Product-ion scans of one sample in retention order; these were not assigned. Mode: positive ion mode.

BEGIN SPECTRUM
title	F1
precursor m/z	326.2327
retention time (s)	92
223.163:999
95.030:507
282.240:162
224.166:99
134.036:47
110.040:46
111.026:42
120.051:35
170.069:32
156.051:32
END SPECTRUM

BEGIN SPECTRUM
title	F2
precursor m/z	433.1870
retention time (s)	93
327.127:999
309.114:992
201.102:525
328.129:490
86.065:442
127.006:404
227.050:395
310.119:334
329.120:283
386.201:245
END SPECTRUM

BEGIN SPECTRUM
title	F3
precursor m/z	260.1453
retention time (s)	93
242.133:999
196.124:746
198.105:379
260.146:334
152.093:207
84.024:178
197.129:116
243.137:89
120.052:86
124.972:67
END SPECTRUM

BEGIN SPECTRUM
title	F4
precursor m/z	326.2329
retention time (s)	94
223.163:999
95.030:775
282.239:143
224.166:77
110.043:60
185.079:49
111.027:48
180.047:40
130.025:39
96.034:38
END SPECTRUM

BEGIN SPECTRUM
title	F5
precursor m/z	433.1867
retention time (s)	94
327.127:999
309.115:899
201.104:412
328.129:393
88.009:348
227.048:341
127.006:323
86.064:309
310.119:266
386.205:219
END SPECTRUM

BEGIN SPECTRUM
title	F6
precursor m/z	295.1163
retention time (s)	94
120.054:999
136.050:847
119.021:175
84.013:135
91.023:129
186.070:124
121.057:114
103.025:108
166.065:102
107.021:95
END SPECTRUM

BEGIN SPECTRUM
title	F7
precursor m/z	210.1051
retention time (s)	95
164.095:999
147.067:532
109.035:270
210.104:225
132.042:151
95.031:132
120.029:118
83.028:117
137.082:101
165.100:71
END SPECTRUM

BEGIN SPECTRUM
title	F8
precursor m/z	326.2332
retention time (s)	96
223.163:999
95.030:613
282.242:182
224.168:146
179.134:41
239.161:40
110.042:38
111.027:35
96.033:32
END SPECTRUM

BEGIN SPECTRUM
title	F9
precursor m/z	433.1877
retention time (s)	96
327.125:999
309.113:892
86.065:650
328.129:484
201.103:414
227.048:398
310.118:337
127.005:265
291.102:235
387.205:218
END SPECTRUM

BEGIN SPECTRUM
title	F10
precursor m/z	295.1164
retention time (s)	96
136.050:999
120.054:854
119.021:197
84.012:161
91.023:157
186.071:129
166.063:92
121.057:81
232.079:67
130.024:56
END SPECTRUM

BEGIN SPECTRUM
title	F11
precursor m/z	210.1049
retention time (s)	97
164.095:999
147.067:478
109.035:250
210.104:224
132.042:162
95.030:157
83.028:108
137.081:100
120.028:95
120.053:90
END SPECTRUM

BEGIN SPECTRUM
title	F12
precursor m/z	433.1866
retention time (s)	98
327.126:999
309.116:860
201.104:533
227.049:522
328.130:521
86.064:385
88.008:365
310.116:281
127.007:229
386.199:228
END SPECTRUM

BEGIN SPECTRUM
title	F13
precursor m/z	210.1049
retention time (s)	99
164.096:999
147.068:482
109.035:234
210.105:177
95.030:157
132.042:151
120.028:107
165.098:101
83.028:99
137.082:97
END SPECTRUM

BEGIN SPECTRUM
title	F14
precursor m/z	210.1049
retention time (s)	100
164.095:999
147.067:534
109.035:296
210.105:212
132.042:160
95.030:155
83.028:123
120.028:118
137.082:93
165.099:80
END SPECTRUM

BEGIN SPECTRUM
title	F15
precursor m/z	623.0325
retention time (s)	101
623.031:999
540.004:823
477.985:301
558.017:281
393.963:151
475.989:134
455.982:129
413.968:107
541.007:98
415.965:94
END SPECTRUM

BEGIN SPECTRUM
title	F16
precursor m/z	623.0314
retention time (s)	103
623.032:999
540.003:807
477.986:321
558.013:250
393.963:174
475.989:159
455.984:126
415.965:117
413.969:109
331.944:108
END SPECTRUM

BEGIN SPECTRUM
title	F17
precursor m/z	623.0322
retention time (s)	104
623.031:999
540.003:893
558.015:295
477.985:255
393.963:173
475.989:169
455.984:134
413.969:120
415.964:88
541.008:80
END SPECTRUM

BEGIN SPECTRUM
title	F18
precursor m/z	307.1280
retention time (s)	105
180.044:999
134.034:603
106.036:227
152.046:204
130.025:168
120.053:150
111.028:123
136.050:114
202.023:113
181.048:112
END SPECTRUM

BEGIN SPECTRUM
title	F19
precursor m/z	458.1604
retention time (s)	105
136.050:999
182.060:957
96.998:467
115.011:193
127.013:169
175.038:164
137.054:126
178.064:124
458.159:70
160.056:61
END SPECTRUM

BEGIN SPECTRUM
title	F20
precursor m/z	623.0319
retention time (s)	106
623.031:999
540.003:782
477.986:302
558.013:252
475.989:181
393.961:176
455.983:124
415.966:107
413.969:87
331.941:70
END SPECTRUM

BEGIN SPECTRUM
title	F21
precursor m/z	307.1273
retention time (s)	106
180.043:999
134.034:473
106.037:222
111.027:169
68.016:147
86.030:131
127.007:108
179.061:107
188.049:105
151.063:100
END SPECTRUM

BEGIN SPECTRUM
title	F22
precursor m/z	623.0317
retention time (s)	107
623.031:999
540.003:860
477.983:334
558.014:300
475.989:169
455.982:162
393.963:160
413.970:132
541.008:96
331.943:94
END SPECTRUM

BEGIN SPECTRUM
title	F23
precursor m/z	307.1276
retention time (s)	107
180.043:999
134.034:536
106.036:279
152.045:206
151.064:192
111.025:145
93.013:125
86.029:115
188.050:103
305.147:99
END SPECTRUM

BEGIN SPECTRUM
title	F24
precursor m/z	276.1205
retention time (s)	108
188.050:999
146.035:441
230.111:224
120.053:167
276.118:101
185.079:96
159.067:88
95.032:87
130.039:86
186.084:85
END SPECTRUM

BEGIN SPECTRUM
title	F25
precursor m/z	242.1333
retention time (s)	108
196.125:999
242.133:448
86.064:366
84.996:291
152.093:271
198.103:194
100.047:160
128.055:146
180.045:139
110.045:137
END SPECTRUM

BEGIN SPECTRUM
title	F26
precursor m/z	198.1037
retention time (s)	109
106.036:999
95.031:598
134.033:319
84.025:115
79.021:107
152.044:103
93.026:96
121.014:90
80.015:78
127.008:57
END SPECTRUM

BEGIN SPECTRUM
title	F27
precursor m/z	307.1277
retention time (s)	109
180.044:999
134.033:514
106.036:310
152.046:140
120.054:130
181.047:97
84.012:90
111.029:86
135.035:83
93.015:75
END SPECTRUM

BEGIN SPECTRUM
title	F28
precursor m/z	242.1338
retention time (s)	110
196.125:999
242.134:567
152.094:394
84.997:359
86.066:354
84.023:153
198.104:140
152.045:138
128.053:134
84.927:127
END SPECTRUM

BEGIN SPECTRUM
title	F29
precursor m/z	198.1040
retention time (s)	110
106.037:999
134.034:748
95.030:485
152.048:291
79.023:170
84.996:126
180.047:118
139.025:92
93.016:87
125.069:85
END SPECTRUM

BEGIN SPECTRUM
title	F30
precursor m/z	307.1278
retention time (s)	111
180.045:999
134.034:803
152.048:286
111.025:233
106.037:175
84.012:167
181.047:161
130.025:124
188.051:115
151.065:107
END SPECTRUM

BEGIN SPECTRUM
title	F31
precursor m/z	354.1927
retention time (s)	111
136.061:999
182.072:851
251.159:783
130.023:303
166.036:269
95.031:248
123.054:190
95.055:159
252.161:149
310.238:128
END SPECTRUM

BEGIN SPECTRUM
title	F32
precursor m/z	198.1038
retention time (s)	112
106.036:999
134.034:599
95.029:371
152.094:131
79.023:121
110.043:109
152.048:99
93.026:83
77.007:73
121.011:70
END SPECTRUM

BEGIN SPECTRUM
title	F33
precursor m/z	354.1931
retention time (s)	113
136.061:999
182.070:836
251.160:669
95.031:351
130.023:308
310.241:215
95.057:165
123.051:142
166.038:129
173.999:105
END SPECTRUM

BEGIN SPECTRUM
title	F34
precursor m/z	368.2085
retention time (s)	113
265.140:999
324.219:174
120.053:148
130.026:139
95.030:124
266.144:122
247.128:116
185.073:67
222.070:57
309.120:57
END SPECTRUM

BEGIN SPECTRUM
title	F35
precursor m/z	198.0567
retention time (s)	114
106.036:999
134.034:581
95.030:204
180.042:156
152.046:127
133.026:92
79.023:73
176.957:65
154.112:62
94.034:61
END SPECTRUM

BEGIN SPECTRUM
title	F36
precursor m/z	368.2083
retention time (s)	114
265.140:999
324.218:162
95.030:148
266.143:142
120.053:136
247.127:107
102.025:86
130.024:82
185.077:71
281.143:70
END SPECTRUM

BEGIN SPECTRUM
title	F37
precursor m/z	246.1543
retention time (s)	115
84.996:999
86.064:194
144.076:104
192.082:87
187.076:72
246.154:44
148.050:31
END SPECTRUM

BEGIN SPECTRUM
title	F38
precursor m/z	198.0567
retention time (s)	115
106.035:999
134.035:372
95.030:198
180.045:152
79.021:85
152.044:83
121.014:59
107.039:50
84.996:50
133.027:45
END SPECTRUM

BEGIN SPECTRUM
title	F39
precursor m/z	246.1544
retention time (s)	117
84.997:999
86.065:160
192.081:108
144.079:96
246.154:88
86.000:71
187.075:69
148.052:38
84.047:33
68.015:32
END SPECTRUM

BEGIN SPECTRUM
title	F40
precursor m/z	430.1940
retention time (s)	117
327.126:999
309.115:715
386.202:293
328.129:209
310.118:205
127.006:128
291.105:124
368.192:88
387.210:70
353.109:61
END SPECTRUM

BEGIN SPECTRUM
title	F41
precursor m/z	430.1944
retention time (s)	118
327.126:999
309.115:841
386.202:341
127.006:188
328.130:180
310.117:176
291.102:135
387.207:97
368.190:91
311.111:66
END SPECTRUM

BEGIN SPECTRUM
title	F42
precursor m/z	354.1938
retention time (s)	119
136.061:999
182.071:831
251.160:461
166.038:389
130.024:334
95.056:206
192.011:163
123.055:163
95.030:123
310.240:113
END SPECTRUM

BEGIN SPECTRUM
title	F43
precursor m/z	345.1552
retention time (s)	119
236.087:999
176.060:464
109.010:383
238.105:345
255.130:306
208.088:275
95.030:231
171.054:197
228.096:186
110.040:180
END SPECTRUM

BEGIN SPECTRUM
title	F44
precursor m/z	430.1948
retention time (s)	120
327.126:999
309.114:619
386.203:259
328.129:172
127.006:138
310.119:117
387.207:89
124.991:72
291.103:58
368.192:53
END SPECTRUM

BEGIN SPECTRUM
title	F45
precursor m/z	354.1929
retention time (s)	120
136.061:999
182.071:973
251.159:454
166.038:321
95.029:221
130.024:221
95.056:190
310.238:131
120.029:125
252.166:116
END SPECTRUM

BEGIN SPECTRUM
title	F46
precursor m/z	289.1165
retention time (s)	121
180.045:999
134.034:522
106.036:367
152.048:273
130.023:177
181.047:113
93.014:105
135.038:87
120.054:81
151.059:77
END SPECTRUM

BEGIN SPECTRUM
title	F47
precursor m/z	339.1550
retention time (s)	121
130.024:999
234.054:239
84.013:134
110.045:105
180.044:86
196.125:81
131.025:79
127.006:79
120.054:78
147.052:77
END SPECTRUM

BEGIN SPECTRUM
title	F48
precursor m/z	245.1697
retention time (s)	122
86.065:999
192.080:997
84.997:380
148.051:181
99.015:169
120.053:158
84.013:138
152.047:128
130.028:108
103.023:105
END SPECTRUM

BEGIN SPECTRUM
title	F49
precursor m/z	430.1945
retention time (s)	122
327.126:999
309.114:593
386.200:266
310.120:165
328.129:152
291.101:103
127.006:98
329.125:76
387.204:73
368.190:71
END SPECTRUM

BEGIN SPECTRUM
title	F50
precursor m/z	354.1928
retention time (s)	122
136.061:999
182.071:939
251.160:410
166.038:282
95.055:244
130.024:193
95.030:169
123.054:129
183.074:127
141.066:98
END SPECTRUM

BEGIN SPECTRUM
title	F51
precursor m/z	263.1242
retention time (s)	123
120.055:999
116.044:149
95.029:121
103.025:94
122.043:93
166.064:82
121.052:73
162.040:72
243.141:70
139.025:69
END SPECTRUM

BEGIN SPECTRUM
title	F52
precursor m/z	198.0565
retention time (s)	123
106.036:999
134.034:484
95.029:149
152.048:127
180.044:125
79.021:115
133.026:69
84.997:64
107.042:38
END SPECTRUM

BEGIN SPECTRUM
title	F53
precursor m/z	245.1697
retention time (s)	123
86.064:999
192.082:752
84.012:165
148.051:157
84.997:148
69.035:119
152.047:118
130.024:106
87.068:102
204.121:95
END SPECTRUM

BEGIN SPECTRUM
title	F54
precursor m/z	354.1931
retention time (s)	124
182.071:999
136.062:873
251.159:297
166.039:277
95.055:259
95.029:167
130.024:158
141.067:108
210.025:90
123.054:88
END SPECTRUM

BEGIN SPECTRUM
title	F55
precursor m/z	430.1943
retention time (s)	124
327.126:999
309.115:775
386.201:308
328.129:211
310.115:137
127.006:117
329.127:87
291.102:84
368.192:83
343.123:78
END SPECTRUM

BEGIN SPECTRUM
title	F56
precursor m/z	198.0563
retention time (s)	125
106.036:999
134.034:577
79.021:159
152.047:130
95.030:96
180.044:86
107.039:74
93.025:72
133.026:48
84.997:47
END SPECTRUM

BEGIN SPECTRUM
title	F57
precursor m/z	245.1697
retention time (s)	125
86.065:999
192.081:371
99.015:281
84.013:169
148.051:122
140.083:96
130.022:86
70.031:83
197.131:79
91.026:76
END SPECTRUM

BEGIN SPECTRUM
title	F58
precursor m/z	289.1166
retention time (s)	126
180.044:999
134.034:500
106.036:369
152.047:222
130.024:133
93.014:77
181.048:62
68.014:54
91.023:42
188.051:37
END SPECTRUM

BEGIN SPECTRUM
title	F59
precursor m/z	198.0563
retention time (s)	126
106.036:999
134.034:403
79.022:106
152.048:103
180.045:91
95.030:71
107.041:50
92.018:45
84.997:41
93.027:37
END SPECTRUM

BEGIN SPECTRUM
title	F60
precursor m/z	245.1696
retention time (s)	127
86.065:999
192.083:425
99.013:320
130.025:226
84.997:225
140.083:167
148.053:132
84.011:131
228.097:105
110.043:90
END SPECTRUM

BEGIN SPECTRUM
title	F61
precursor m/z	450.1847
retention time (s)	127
125.069:999
162.000:174
179.028:157
233.042:122
347.091:112
126.073:96
159.059:74
308.079:73
375.144:65
185.075:57
END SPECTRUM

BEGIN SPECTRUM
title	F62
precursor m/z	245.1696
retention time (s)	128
86.064:999
84.013:242
140.083:212
130.024:205
84.997:163
122.071:160
84.928:156
99.015:153
192.081:130
120.054:126
END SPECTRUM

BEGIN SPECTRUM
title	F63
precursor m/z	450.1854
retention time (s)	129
125.069:999
179.027:149
162.000:146
233.042:120
130.023:100
347.095:89
159.061:82
308.075:64
185.077:61
297.169:56
END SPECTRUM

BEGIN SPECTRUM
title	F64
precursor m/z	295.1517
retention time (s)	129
136.050:999
276.120:408
91.024:200
230.112:197
119.022:183
232.091:129
277.125:107
186.082:89
120.053:73
137.052:56
END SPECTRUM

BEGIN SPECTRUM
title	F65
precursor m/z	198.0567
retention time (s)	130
106.036:999
134.034:484
95.030:131
79.021:127
152.046:127
180.045:87
84.997:73
107.040:59
133.027:59
135.040:54
END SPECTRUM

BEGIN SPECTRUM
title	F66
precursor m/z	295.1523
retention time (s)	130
136.050:999
276.120:371
230.111:197
91.023:195
119.022:181
232.088:94
277.123:87
137.053:85
120.055:61
186.083:53
END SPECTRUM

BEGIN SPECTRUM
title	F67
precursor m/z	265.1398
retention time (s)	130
120.053:999
116.043:135
103.024:106
72.047:88
121.057:84
84.997:82
110.043:72
95.030:66
224.123:62
166.064:61
END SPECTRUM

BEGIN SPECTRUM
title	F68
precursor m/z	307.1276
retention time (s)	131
180.044:999
134.035:461
152.047:247
106.036:243
86.028:157
130.024:92
151.062:83
135.035:77
305.143:72
181.046:63
END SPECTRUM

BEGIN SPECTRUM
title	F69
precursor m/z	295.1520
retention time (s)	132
136.050:999
276.120:582
230.113:290
119.022:198
91.023:165
232.091:141
137.054:117
84.024:97
277.124:92
231.113:89
END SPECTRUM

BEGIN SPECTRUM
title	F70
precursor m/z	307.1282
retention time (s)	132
180.044:999
134.034:520
106.036:256
152.047:193
86.029:142
181.047:105
111.026:75
128.056:75
136.049:60
130.022:56
END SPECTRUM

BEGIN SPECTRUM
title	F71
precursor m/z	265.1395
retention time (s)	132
120.053:999
116.043:215
84.997:140
103.024:134
110.043:125
72.047:85
224.122:80
121.056:80
70.031:62
136.038:48
END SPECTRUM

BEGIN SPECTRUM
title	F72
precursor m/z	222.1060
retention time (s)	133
222.106:999
162.080:244
163.087:241
120.029:151
125.044:117
95.030:101
145.051:94
135.065:88
133.049:57
119.032:48
END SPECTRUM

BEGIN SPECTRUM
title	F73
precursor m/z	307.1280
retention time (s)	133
180.044:999
134.034:486
106.036:247
152.047:179
86.028:147
130.024:78
111.028:75
181.048:66
128.056:62
84.012:56
END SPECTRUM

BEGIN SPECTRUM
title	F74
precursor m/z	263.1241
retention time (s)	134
120.053:999
116.042:326
84.997:111
103.024:85
121.057:70
224.123:53
110.042:50
130.024:42
70.030:41
122.043:38
END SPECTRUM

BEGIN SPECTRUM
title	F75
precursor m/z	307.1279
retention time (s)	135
180.044:999
134.035:494
106.037:238
152.047:197
86.028:114
130.023:95
181.046:94
111.027:90
151.062:73
135.038:58
END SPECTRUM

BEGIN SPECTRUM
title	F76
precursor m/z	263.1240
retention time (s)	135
120.054:999
116.043:233
103.025:137
121.055:73
84.996:56
110.044:52
224.123:50
70.030:46
109.034:37
95.029:35
END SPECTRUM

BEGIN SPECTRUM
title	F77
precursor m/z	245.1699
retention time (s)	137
86.065:999
84.014:135
130.024:112
140.082:97
69.035:78
87.067:54
79.022:49
132.076:48
120.054:47
84.997:43
END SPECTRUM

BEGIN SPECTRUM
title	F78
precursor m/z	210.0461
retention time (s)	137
168.959:999
204.983:888
186.970:765
124.964:706
140.081:455
142.976:431
157.029:431
150.947:369
185.026:366
175.042:361
END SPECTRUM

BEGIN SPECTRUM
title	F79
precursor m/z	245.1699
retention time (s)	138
86.065:999
140.083:200
84.013:120
130.025:78
167.049:56
122.068:50
132.077:50
127.005:49
139.027:46
118.040:44
END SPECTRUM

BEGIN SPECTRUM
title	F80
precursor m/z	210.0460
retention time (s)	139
168.958:999
186.971:965
204.982:933
85.033:420
150.946:386
142.976:362
140.082:360
160.989:341
167.015:329
124.964:302
END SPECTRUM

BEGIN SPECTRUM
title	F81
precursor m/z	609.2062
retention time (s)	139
247.033:999
229.022:651
245.053:608
375.123:597
419.114:531
357.113:510
313.120:490
265.045:483
377.104:472
289.047:451
END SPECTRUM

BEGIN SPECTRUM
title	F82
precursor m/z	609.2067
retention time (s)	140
247.033:999
265.044:590
375.124:590
245.054:576
419.116:551
229.021:547
357.112:505
313.120:499
289.046:444
307.058:420
END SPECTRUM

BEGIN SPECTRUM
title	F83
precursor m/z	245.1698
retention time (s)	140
86.065:999
140.081:191
130.023:133
84.012:91
69.036:65
132.077:62
87.069:58
120.053:50
127.009:42
105.041:39
END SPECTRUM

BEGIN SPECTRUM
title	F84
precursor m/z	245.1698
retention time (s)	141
86.065:999
140.082:160
130.023:116
69.035:111
84.012:107
87.068:66
70.031:46
122.069:38
96.015:33
98.030:32
END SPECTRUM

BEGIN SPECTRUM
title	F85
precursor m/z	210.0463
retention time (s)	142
168.959:999
186.971:839
140.082:819
204.983:611
150.946:368
142.977:343
124.964:333
85.033:311
193.054:305
175.043:291
END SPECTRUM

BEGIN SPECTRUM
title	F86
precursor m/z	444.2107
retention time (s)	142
341.143:999
309.115:740
400.218:243
342.146:220
251.084:163
310.119:136
291.104:131
127.006:116
367.122:109
368.192:95
END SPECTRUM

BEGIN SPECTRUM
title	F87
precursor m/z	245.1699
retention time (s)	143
86.065:999
84.012:119
69.036:106
130.023:99
140.082:53
132.077:43
87.068:34
107.022:31
END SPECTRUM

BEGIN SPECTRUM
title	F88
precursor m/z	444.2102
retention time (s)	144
341.142:999
309.115:663
400.218:246
342.146:215
310.117:130
127.006:111
291.102:101
343.141:64
368.191:63
401.222:59
END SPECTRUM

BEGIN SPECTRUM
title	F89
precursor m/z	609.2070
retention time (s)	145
247.033:999
375.123:610
419.115:599
245.053:595
265.045:576
229.021:559
357.113:546
377.104:521
313.120:481
333.111:473
END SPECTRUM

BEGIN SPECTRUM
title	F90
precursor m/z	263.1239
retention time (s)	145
120.053:999
116.043:199
103.025:147
224.122:98
121.056:89
110.044:64
70.031:60
178.113:33
END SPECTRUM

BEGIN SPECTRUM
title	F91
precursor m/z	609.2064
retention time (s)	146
247.033:999
245.053:645
375.124:644
265.045:571
229.021:553
357.112:460
419.115:431
377.104:430
289.046:376
313.121:363
END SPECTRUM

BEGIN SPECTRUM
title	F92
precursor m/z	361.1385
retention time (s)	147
361.138:999
359.171:589
261.081:572
215.072:473
152.008:232
252.068:221
175.050:183
185.078:138
224.072:134
130.024:126
END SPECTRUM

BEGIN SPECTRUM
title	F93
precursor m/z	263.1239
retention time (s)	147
120.053:999
116.043:232
224.122:116
110.042:113
103.024:113
121.055:68
70.031:58
178.111:37
109.034:37
186.084:33
END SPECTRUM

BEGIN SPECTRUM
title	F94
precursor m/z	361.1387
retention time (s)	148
361.137:999
261.081:572
215.073:414
152.008:204
252.069:197
359.173:162
224.071:140
343.122:131
130.023:109
124.010:97
END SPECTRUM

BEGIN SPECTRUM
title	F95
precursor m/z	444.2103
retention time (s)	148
341.142:999
309.115:949
400.218:263
342.146:230
310.118:185
291.104:136
368.191:123
127.006:102
323.130:85
401.222:79
END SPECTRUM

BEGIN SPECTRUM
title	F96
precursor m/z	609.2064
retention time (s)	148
247.033:999
375.124:764
419.116:668
357.112:608
245.053:595
313.121:590
229.021:586
265.045:561
377.103:559
289.046:521
END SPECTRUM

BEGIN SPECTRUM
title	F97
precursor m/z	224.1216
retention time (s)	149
68.015:999
224.120:734
178.113:669
127.005:624
164.017:472
93.014:353
165.024:314
125.998:313
91.023:274
136.086:264
END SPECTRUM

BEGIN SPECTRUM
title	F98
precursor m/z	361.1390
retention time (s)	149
361.138:999
261.080:752
215.072:626
359.172:475
152.008:212
252.070:207
130.024:199
185.077:188
224.072:182
86.065:180
END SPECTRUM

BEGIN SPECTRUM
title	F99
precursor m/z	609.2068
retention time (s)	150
247.033:999
229.021:642
419.115:632
375.124:626
245.054:568
357.113:529
265.045:495
377.103:477
289.046:455
315.099:412
END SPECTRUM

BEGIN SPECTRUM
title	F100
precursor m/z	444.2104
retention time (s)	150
341.143:999
309.115:683
400.219:277
342.146:214
127.006:122
310.117:115
291.102:104
383.153:84
301.108:81
368.190:78
END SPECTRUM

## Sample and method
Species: Stereopsis humphreyi
Instrument: impact HD
Study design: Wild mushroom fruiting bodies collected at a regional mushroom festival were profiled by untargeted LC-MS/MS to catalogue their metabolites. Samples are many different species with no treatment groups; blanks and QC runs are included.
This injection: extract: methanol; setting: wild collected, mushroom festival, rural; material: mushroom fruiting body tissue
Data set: Mount Pisgah Mushrooms 2019 Samples
Tags: Mushrooms, Mount Pisgah
MassIVE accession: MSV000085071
